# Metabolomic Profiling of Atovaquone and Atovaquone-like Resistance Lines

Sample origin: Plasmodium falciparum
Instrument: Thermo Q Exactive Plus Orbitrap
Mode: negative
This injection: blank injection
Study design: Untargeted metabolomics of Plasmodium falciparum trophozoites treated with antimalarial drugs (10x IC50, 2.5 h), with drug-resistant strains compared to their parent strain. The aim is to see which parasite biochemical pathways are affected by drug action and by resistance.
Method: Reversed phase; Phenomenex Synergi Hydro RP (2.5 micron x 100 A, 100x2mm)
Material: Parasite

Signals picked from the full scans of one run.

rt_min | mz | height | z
12.81 | 271.203 | 5.6e4 | -
12.82 | 262.130 | 1.8e5 | -
12.82 | 194.119 | 6.6e4 | -
12.84 | 188.093 | 1.4e5 | -
12.84 | 256.192 | 5.3e4 | -
12.87 | 194.989 | 1.8e5 | -
12.87 | 161.046 | 9.5e4 | -
12.88 | 272.223 | 2.0e5 | -
12.88 | 175.061 | 1.4e5 | -
12.88 | 216.188 | 8.9e4 | -
12.88 | 255.085 | 6.5e4 | -
12.88 | 364.232 | 6.3e4 | -
12.88 | 241.069 | 5.3e4 | -
12.91 | 174.085 | 1.4e5 | -
12.91 | 387.287 | 1.0e5 | 1
12.91 | 340.211 | 7.4e4 | -
12.92 | 290.197 | 2.5e5 | -
12.92 | 189.041 | 8.1e4 | -
12.95 | 319.209 | 6.3e4 | -
12.96 | 320.206 | 1.2e5 | -
12.99 | 175.025 | 6.5e4 | -
13.02 | 286.239 | 2.9e5 | 1
13.02 | 127.040 | 9.6e4 | -
13.03 | 126.936 | 5.8e4 | -
13.03 | 459.344 | 5.7e4 | -
13.04 | 287.198 | 7.8e4 | -
13.05 | 219.124 | 3.4e5 | 1
13.05 | 203.093 | 1.4e5 | -
13.06 | 324.185 | 7.4e4 | -
13.06 | 227.177 | 7.3e4 | -
13.07 | 310.200 | 2.7e5 | 1
13.07 | 387.323 | 2.3e5 | 1
13.07 | 130.051 | 2.0e5 | -
13.07 | 290.214 | 1.8e5 | 1
13.07 | 240.124 | 1.6e5 | -
13.07 | 241.192 | 1.1e5 | -
13.07 | 280.132 | 1.1e5 | -
13.07 | 401.302 | 8.0e4 | -
13.07 | 429.334 | 5.4e4 | -
13.08 | 304.177 | 2.3e5 | 1
13.08 | 254.176 | 5.6e4 | -
13.13 | 401.339 | 1.2e5 | 1
13.15 | 266.213 | 1.8e5 | 1
13.15 | 165.056 | 1.2e5 | -
13.15 | 304.230 | 8.0e4 | -
13.15 | 297.134 | 7.1e4 | -
13.15 | 277.192 | 6.8e4 | -
13.15 | 247.155 | 5.8e4 | -
13.15 | 318.192 | 5.3e4 | -
13.16 | 129.092 | 2.7e5 | -
13.18 | 275.170 | 9.9e4 | -
13.18 | 164.035 | 5.8e4 | -
13.19 | 242.213 | 4.1e5 | 1
13.19 | 155.035 | 7.8e4 | -
13.20 | 158.082 | 1.9e5 | -
13.20 | 181.098 | 1.1e5 | -
13.20 | 165.103 | 9.7e4 | -
13.21 | 302.197 | 1.1e5 | -
13.21 | 149.009 | 5.5e4 | -
13.23 | 157.051 | 3.8e5 | 1
13.23 | 225.074 | 1.1e5 | -
13.23 | 250.122 | 6.5e4 | -
13.28 | 270.171 | 9.9e4 | -
13.30 | 199.007 | 1.5e5 | -
13.31 | 186.077 | 1.9e5 | -
13.34 | 149.024 | 6.0e4 | -
13.35 | 142.087 | 1.1e5 | -
13.37 | 231.179 | 2.5e5 | -
13.37 | 247.074 | 1.6e5 | -
13.37 | 336.201 | 7.7e4 | -
13.37 | 426.287 | 6.9e4 | -
13.38 | 213.075 | 2.9e5 | 1
13.38 | 142.051 | 1.9e5 | -
13.38 | 257.103 | 1.5e5 | 1
13.38 | 299.150 | 1.5e5 | 1
13.38 | 175.078 | 9.2e4 | -
13.38 | 246.017 | 7.9e4 | -
13.38 | 288.145 | 5.7e4 | -
13.38 | 192.103 | 5.4e4 | -
13.39 | 138.971 | 5.6e4 | -
13.43 | 168.067 | 1.9e5 | -
13.43 | 254.104 | 1.1e5 | -
13.43 | 300.237 | 1.1e5 | -
13.43 | 144.103 | 6.0e4 | -
13.44 | 368.154 | 2.5e5 | 1
13.44 | 276.182 | 1.3e5 | -
13.44 | 219.087 | 9.4e4 | -
13.44 | 167.069 | 6.7e4 | -
13.45 | 360.130 | 7.2e4 | -
13.46 | 343.140 | 3.4e5 | 1
13.46 | 385.187 | 2.4e5 | 1
13.46 | 512.323 | 1.0e5 | 1
13.46 | 401.182 | 9.1e4 | -
13.46 | 193.171 | 7.7e4 | -
13.47 | 439.159 | 6.6e4 | -
13.48 | 242.176 | 1.4e5 | -
13.48 | 172.134 | 1.1e5 | -
13.49 | 186.114 | 3.4e5 | 1
13.49 | 112.040 | 1.8e5 | -
13.51 | 268.228 | 1.1e5 | 1
13.52 | 198.077 | 2.2e5 | 1
13.52 | 125.061 | 1.6e5 | -
13.52 | 147.047 | 8.9e4 | -
13.55 | 160.893 | 1.8e5 | -
13.55 | 224.129 | 1.5e5 | 1
13.55 | 188.093 | 1.4e5 | -
13.55 | 204.904 | 1.3e5 | -
13.55 | 158.893 | 1.0e5 | -
13.55 | 162.888 | 1.0e5 | -
13.55 | 161.894 | 9.9e4 | -
13.55 | 173.909 | 9.7e4 | -
13.55 | 201.905 | 8.8e4 | -
13.55 | 202.903 | 8.3e4 | -
13.55 | 260.187 | 6.1e4 | -
13.55 | 203.905 | 5.6e4 | -
13.56 | 162.893 | 2.7e5 | -
13.56 | 159.894 | 1.7e5 | -
13.56 | 156.895 | 1.5e5 | -
13.56 | 176.909 | 1.4e5 | -
13.56 | 164.895 | 1.1e5 | -
13.56 | 161.890 | 1.0e5 | -
13.56 | 158.890 | 9.4e4 | -
13.56 | 170.911 | 8.0e4 | -
13.56 | 151.040 | 6.6e4 | -
13.56 | 166.891 | 5.9e4 | -
13.56 | 175.910 | 5.7e4 | -
13.57 | 174.908 | 9.5e4 | -
13.58 | 164.889 | 1.5e5 | -
13.58 | 198.905 | 7.6e4 | -
13.58 | 163.890 | 6.0e4 | -
13.58 | 160.889 | 5.8e4 | -
13.59 | 169.087 | 2.9e5 | 1
13.59 | 197.043 | 2.5e5 | -
13.59 | 415.318 | 1.8e5 | 1
13.59 | 140.108 | 9.1e4 | -
13.59 | 182.119 | 8.9e4 | -
13.59 | 301.250 | 6.7e4 | -
13.59 | 206.900 | 6.6e4 | -
13.59 | 241.069 | 6.2e4 | -
13.59 | 178.911 | 6.2e4 | -
13.60 | 263.009 | 1.1e5 | -
13.60 | 219.087 | 8.4e4 | -
13.60 | 128.072 | 5.6e4 | -
13.60 | 221.064 | 5.4e4 | -
13.65 | 185.045 | 7.8e4 | -
13.66 | 173.009 | 5.8e4 | -
13.67 | 203.056 | 3.9e5 | 1
13.67 | 210.992 | 8.9e4 | -
13.67 | 379.057 | 5.8e4 | -
13.68 | 165.019 | 2.9e5 | 1
13.68 | 191.020 | 1.6e5 | -
13.68 | 120.994 | 1.5e5 | -
13.68 | 276.931 | 9.2e4 | -
13.68 | 147.030 | 6.7e4 | -
13.68 | 184.976 | 5.4e4 | -
13.69 | 336.859 | 1.0e5 | -
13.69 | 403.054 | 6.3e4 | -
13.70 | 348.185 | 2.2e5 | 1
13.70 | 259.839 | 1.4e5 | -
13.70 | 314.877 | 1.0e5 | -
13.70 | 218.905 | 5.5e4 | -
13.71 | 254.949 | 2.0e5 | -
13.71 | 196.923 | 1.6e5 | -
13.71 | 140.967 | 1.6e5 | -
13.71 | 196.885 | 1.2e5 | -
13.71 | 479.040 | 1.0e5 | -
13.71 | 332.190 | 9.7e4 | -
13.71 | 133.014 | 7.7e4 | -
13.71 | 247.119 | 7.5e4 | -
13.71 | 443.028 | 7.5e4 | -
13.71 | 219.084 | 7.4e4 | -
13.71 | 229.002 | 7.3e4 | -
13.71 | 215.056 | 7.1e4 | -
13.71 | 206.995 | 6.4e4 | -
13.71 | 292.896 | 6.0e4 | -
13.71 | 155.035 | 5.5e4 | -
13.72 | 200.945 | 1.8e5 | -
13.72 | 198.992 | 1.3e5 | -
13.72 | 238.891 | 1.0e5 | -
13.72 | 145.014 | 8.1e4 | -
13.72 | 155.011 | 5.5e4 | -
13.74 | 187.025 | 6.6e4 | -
13.74 | 181.992 | 6.0e4 | -
13.74 | 151.020 | 5.8e4 | -
13.74 | 199.061 | 5.7e4 | -
13.75 | 153.056 | 1.4e5 | -
13.75 | 278.110 | 1.2e5 | -
13.76 | 411.083 | 2.5e5 | 1
13.76 | 279.106 | 2.3e5 | -
13.76 | 255.085 | 2.2e5 | -
13.76 | 200.986 | 1.7e5 | -
13.76 | 284.223 | 1.6e5 | 1
13.76 | 153.016 | 1.6e5 | -
13.76 | 334.131 | 1.1e5 | -
13.76 | 152.019 | 1.1e5 | -
13.76 | 190.032 | 9.0e4 | -
13.76 | 224.129 | 6.6e4 | -
13.76 | 183.114 | 6.6e4 | -
13.76 | 229.072 | 5.6e4 | -
13.77 | 174.113 | 2.5e5 | -
13.77 | 160.935 | 2.0e5 | -
13.77 | 159.939 | 5.4e4 | -
13.78 | 156.067 | 3.8e5 | 1
13.78 | 215.093 | 1.7e5 | -
13.78 | 237.161 | 7.0e4 | -
13.78 | 223.059 | 5.4e4 | -
13.79 | 163.040 | 1.6e5 | -
13.80 | 297.188 | 1.0e5 | -
13.80 | 319.209 | 5.5e4 | -
13.81 | 199.098 | 2.2e5 | -
13.81 | 168.981 | 7.6e4 | -
13.82 | 138.056 | 1.5e5 | -
13.82 | 320.206 | 1.0e5 | -
13.82 | 277.202 | 5.6e4 | -
13.83 | 237.074 | 3.5e5 | 1
13.83 | 257.101 | 1.2e5 | -
13.83 | 378.188 | 9.6e4 | -
13.83 | 281.122 | 9.6e4 | -
13.83 | 300.255 | 8.5e4 | -
13.83 | 302.234 | 7.0e4 | -
13.83 | 183.066 | 6.4e4 | -
13.83 | 201.094 | 5.8e4 | -
13.83 | 225.161 | 5.4e4 | -
13.85 | 145.104 | 5.5e4 | -
13.87 | 211.098 | 1.6e5 | -
13.87 | 145.074 | 5.8e4 | -
13.88 | 313.130 | 1.3e5 | -
13.88 | 382.258 | 9.8e4 | -
13.89 | 323.148 | 1.1e5 | -
13.89 | 145.099 | 7.8e4 | -
13.90 | 145.069 | 1.4e5 | -
13.90 | 152.039 | 9.7e4 | -
13.90 | 265.036 | 9.7e4 | -
13.90 | 207.105 | 9.3e4 | -
13.90 | 373.151 | 7.4e4 | -
13.91 | 321.192 | 8.1e4 | -
13.92 | 251.112 | 3.8e5 | -
13.92 | 304.213 | 3.4e5 | 1
13.92 | 303.076 | 2.6e5 | 1
13.92 | 188.098 | 2.3e5 | -
13.92 | 290.197 | 2.3e5 | 1
13.92 | 346.224 | 1.6e5 | -
13.92 | 376.271 | 1.4e5 | 1
13.92 | 115.076 | 1.2e5 | -
13.92 | 319.176 | 1.0e5 | -
13.92 | 360.240 | 1.0e5 | -
13.92 | 271.116 | 9.9e4 | -
13.92 | 190.093 | 8.7e4 | -
13.92 | 395.167 | 7.6e4 | -
13.92 | 235.097 | 7.0e4 | -
13.92 | 244.124 | 6.2e4 | -
13.92 | 389.150 | 5.9e4 | -
13.92 | 171.083 | 5.5e4 | -
13.93 | 213.075 | 3.7e5 | 1
13.93 | 200.129 | 2.9e5 | 1
13.93 | 255.121 | 2.3e5 | 1
13.93 | 309.093 | 2.3e5 | 1
13.93 | 245.120 | 2.2e5 | -
13.93 | 233.101 | 2.0e5 | -
13.93 | 250.115 | 1.9e5 | -
13.93 | 299.167 | 1.4e5 | -
13.93 | 232.105 | 1.2e5 | -
13.93 | 390.250 | 1.1e5 | -
13.93 | 241.075 | 7.7e4 | -
13.93 | 385.080 | 7.5e4 | -
13.93 | 203.046 | 6.7e4 | -
13.93 | 318.192 | 5.6e4 | -
13.93 | 210.114 | 5.6e4 | -
13.94 | 254.104 | 9.4e4 | -
13.94 | 426.023 | 6.6e4 | -
13.94 | 441.334 | 5.6e4 | -
13.94 | 337.125 | 5.4e4 | -
13.95 | 201.125 | 7.3e4 | -
13.96 | 268.192 | 6.8e4 | -
13.96 | 329.083 | 6.7e4 | -
13.97 | 501.428 | 1.7e5 | -
13.99 | 345.203 | 6.0e4 | -
14.00 | 199.061 | 1.5e5 | -
14.01 | 391.310 | 1.4e5 | 1
14.02 | 197.082 | 1.1e5 | -
14.02 | 418.329 | 5.7e4 | -
14.04 | 157.051 | 1.4e5 | -
14.05 | 355.333 | 7.5e4 | -
14.06 | 182.989 | 4.1e5 | -
14.06 | 199.109 | 1.2e5 | -
14.07 | 305.023 | 1.7e5 | -
14.07 | 141.056 | 1.7e5 | -
14.07 | 215.093 | 1.1e5 | -
14.07 | 243.010 | 6.8e4 | -
14.08 | 205.072 | 1.3e5 | -
14.08 | 229.108 | 7.7e4 | -
14.09 | 188.982 | 1.2e5 | -
14.09 | 231.087 | 7.4e4 | -
14.10 | 233.103 | 1.7e5 | 1
14.11 | 272.223 | 2.0e5 | 1
14.11 | 300.218 | 8.6e4 | -
14.12 | 211.098 | 2.4e5 | 1
14.13 | 340.213 | 1.0e5 | -
14.13 | 333.055 | 6.5e4 | -
14.13 | 382.227 | 5.8e4 | -
14.14 | 204.124 | 1.3e5 | -
14.14 | 332.241 | 6.8e4 | -
14.14 | 445.365 | 6.0e4 | -
14.15 | 368.242 | 3.6e5 | 1
14.15 | 392.264 | 2.3e5 | -
14.15 | 348.257 | 1.2e5 | -
14.15 | 330.246 | 1.1e5 | -
14.15 | 391.267 | 1.1e5 | -
14.15 | 322.216 | 7.0e4 | -
14.15 | 432.333 | 6.9e4 | -
14.16 | 573.485 | 8.5e4 | 1
14.17 | 212.166 | 2.6e5 | 1
14.17 | 368.154 | 2.4e5 | -
14.17 | 329.281 | 2.0e5 | 1
14.17 | 179.035 | 8.1e4 | -
14.18 | 200.093 | 1.1e5 | -
14.19 | 298.202 | 6.5e4 | -
14.20 | 198.077 | 1.8e5 | -
14.20 | 204.124 | 1.2e5 | -
14.20 | 179.083 | 9.8e4 | -
14.20 | 264.137 | 7.4e4 | -
14.20 | 174.077 | 5.6e4 | -
14.21 | 211.059 | 1.1e5 | -
14.21 | 314.198 | 8.2e4 | -
14.21 | 217.089 | 5.5e4 | -
14.21 | 230.103 | 5.3e4 | -
14.23 | 259.166 | 2.2e5 | -
14.23 | 261.096 | 1.7e5 | -
14.23 | 260.100 | 7.5e4 | -
14.23 | 223.059 | 6.2e4 | -
14.24 | 237.074 | 3.5e5 | 1
14.24 | 173.101 | 7.3e4 | -
14.26 | 301.166 | 6.1e4 | -
14.27 | 195.064 | 7.1e4 | -
14.27 | 372.239 | 5.5e4 | -
14.28 | 204.124 | 1.2e5 | -
14.29 | 199.098 | 1.0e5 | -
14.30 | 217.072 | 2.8e5 | -
14.30 | 224.129 | 1.9e5 | -
14.30 | 233.159 | 6.3e4 | -
14.30 | 313.163 | 5.7e4 | -
14.30 | 199.061 | 5.7e4 | -
14.30 | 291.181 | 8.1e4 | -
14.33 | 344.208 | 5.8e4 | -
14.34 | 188.093 | 1.6e5 | -
14.34 | 168.103 | 1.5e5 | -
14.34 | 357.239 | 6.3e4 | -
14.35 | 187.061 | 2.5e5 | -
14.35 | 270.135 | 8.4e4 | -
14.35 | 305.045 | 7.8e4 | -
14.35 | 240.161 | 6.2e4 | -
14.36 | 300.182 | 1.7e5 | -
14.36 | 369.276 | 8.5e4 | -
14.36 | 387.323 | 6.7e4 | -
14.36 | 275.150 | 6.4e4 | -
14.36 | 254.140 | 5.7e4 | -
14.36 | 222.114 | 5.4e4 | -
14.37 | 401.339 | 3.6e5 | 1
14.37 | 314.234 | 8.4e4 | -
14.37 | 210.077 | 6.1e4 | -
14.38 | 453.213 | 3.6e5 | 1
14.38 | 469.208 | 3.6e5 | 1
14.38 | 373.150 | 2.7e5 | 1
14.38 | 286.166 | 1.5e5 | -
14.38 | 379.138 | 1.4e5 | -
14.38 | 149.061 | 1.1e5 | -
14.38 | 399.203 | 1.1e5 | -
14.38 | 322.134 | 9.2e4 | -
14.38 | 183.066 | 7.2e4 | -
14.38 | 413.182 | 7.0e4 | -
14.38 | 467.190 | 7.0e4 | -
14.38 | 349.107 | 6.7e4 | -
14.38 | 526.338 | 5.9e4 | -
14.38 | 396.171 | 5.8e4 | -
14.38 | 457.208 | 5.6e4 | -
14.38 | 597.376 | 5.6e4 | -
14.38 | 337.147 | 5.4e4 | -
14.39 | 244.155 | 2.8e5 | -
14.39 | 138.020 | 2.4e5 | -
14.39 | 602.266 | 2.2e5 | -
14.39 | 387.166 | 1.9e5 | 1
14.39 | 399.166 | 1.5e5 | 1
14.39 | 361.133 | 1.4e5 | -
14.39 | 203.033 | 1.2e5 | -
14.39 | 325.127 | 8.7e4 | -
14.40 | 323.131 | 3.1e5 | -
14.40 | 595.276 | 2.2e5 | 1
14.40 | 655.298 | 1.5e5 | 1
14.40 | 179.471 | 1.3e5 | -
14.40 | 441.213 | 8.4e4 | -
14.41 | 397.168 | 2.1e5 | -
14.41 | 123.009 | 9.1e4 | -
14.41 | 397.060 | 7.5e4 | -
14.41 | 151.088 | 6.8e4 | -
14.42 | 302.161 | 2.3e5 | -
14.42 | 360.163 | 1.3e5 | -
14.42 | 164.035 | 9.9e4 | -
14.42 | 284.151 | 9.5e4 | -
14.42 | 473.239 | 8.7e4 | -
14.42 | 410.182 | 7.9e4 | -
